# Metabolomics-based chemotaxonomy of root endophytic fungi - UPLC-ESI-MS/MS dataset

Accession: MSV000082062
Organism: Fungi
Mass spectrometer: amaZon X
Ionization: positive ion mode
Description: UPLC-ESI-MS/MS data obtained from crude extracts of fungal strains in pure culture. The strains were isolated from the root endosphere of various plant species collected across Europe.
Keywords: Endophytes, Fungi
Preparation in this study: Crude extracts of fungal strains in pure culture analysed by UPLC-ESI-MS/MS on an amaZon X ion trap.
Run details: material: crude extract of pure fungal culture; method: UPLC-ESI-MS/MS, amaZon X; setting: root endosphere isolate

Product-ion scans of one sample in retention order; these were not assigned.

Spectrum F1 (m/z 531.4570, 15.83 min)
(529.3885 : 1.000)
(349.1498 : 0.706)
(515.3213 : 0.622)
(473.3217 : 0.583)
(487.2668 : 0.544)
(511.3302 : 0.391)
(194.9995 : 0.332)
(512.4745 : 0.294)
(485.2416 : 0.283)
(359.1783 : 0.270)

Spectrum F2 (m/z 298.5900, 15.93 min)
(279.2924 : 1.000)
(282.2407 : 0.846)
(226.8346 : 0.776)
(279.9907 : 0.774)
(253.0738 : 0.686)
(140.9284 : 0.493)
(149.9588 : 0.290)
(103.0841 : 0.263)
(184.2088 : 0.246)
(133.1150 : 0.237)

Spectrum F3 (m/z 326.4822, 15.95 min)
(186.2135 : 1.000)
(187.2227 : 0.135)
(184.1623 : 0.044)
(227.0590 : 0.025)
(125.0871 : 0.021)

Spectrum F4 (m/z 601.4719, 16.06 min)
(599.4318 : 1.000)
(349.1618 : 0.460)
(350.2029 : 0.139)
(233.0583 : 0.097)
(582.4191 : 0.088)
(555.2936 : 0.088)
(583.2264 : 0.085)
(483.2747 : 0.085)
(459.2903 : 0.068)
(584.3428 : 0.067)

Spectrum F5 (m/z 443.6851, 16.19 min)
(427.2755 : 1.000)
(261.1029 : 0.746)
(399.2773 : 0.626)
(371.1264 : 0.402)
(426.2273 : 0.399)
(385.2960 : 0.333)
(344.2240 : 0.307)
(311.1567 : 0.288)
(367.4302 : 0.280)
(397.1937 : 0.275)

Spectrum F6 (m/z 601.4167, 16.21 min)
(415.1898 : 1.000)
(599.3716 : 0.802)
(433.2420 : 0.657)
(555.4166 : 0.623)
(349.1544 : 0.555)
(583.1923 : 0.504)
(431.8232 : 0.354)
(335.2998 : 0.345)
(455.2728 : 0.330)
(457.1763 : 0.304)

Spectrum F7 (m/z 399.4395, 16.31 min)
(299.0695 : 1.000)
(341.2638 : 0.544)
(147.0803 : 0.479)
(199.0746 : 0.400)
(311.2898 : 0.322)
(283.1966 : 0.224)
(300.1705 : 0.207)
(381.2934 : 0.200)
(198.8087 : 0.188)
(380.4088 : 0.169)

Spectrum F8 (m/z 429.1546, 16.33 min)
(311.3040 : 1.000)
(309.2035 : 0.449)
(301.0867 : 0.140)
(411.3149 : 0.135)
(383.1909 : 0.133)
(197.0719 : 0.107)
(410.2055 : 0.106)
(369.2462 : 0.106)
(371.2587 : 0.087)
(372.2271 : 0.084)

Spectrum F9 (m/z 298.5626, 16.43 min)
(253.1335 : 1.000)
(252.2504 : 0.596)
(242.2082 : 0.285)
(251.2482 : 0.252)
(255.1472 : 0.192)
(186.0835 : 0.161)
(238.2395 : 0.104)
(268.1661 : 0.031)

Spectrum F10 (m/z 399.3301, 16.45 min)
(299.1291 : 1.000)
(311.3054 : 0.538)
(341.2574 : 0.409)
(147.0045 : 0.387)
(199.0063 : 0.250)
(381.3641 : 0.196)
(296.2767 : 0.193)
(380.3642 : 0.190)
(217.0569 : 0.185)
(397.3125 : 0.168)

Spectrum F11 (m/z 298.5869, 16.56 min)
(254.2718 : 1.000)
(167.8969 : 0.788)
(113.1154 : 0.635)
(279.1778 : 0.455)

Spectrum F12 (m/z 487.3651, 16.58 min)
(485.3563 : 1.000)
(305.0854 : 0.996)
(429.2452 : 0.565)
(468.3582 : 0.550)
(469.2268 : 0.546)
(441.3031 : 0.455)
(443.2652 : 0.453)
(467.2965 : 0.380)
(470.2783 : 0.371)
(447.3126 : 0.356)
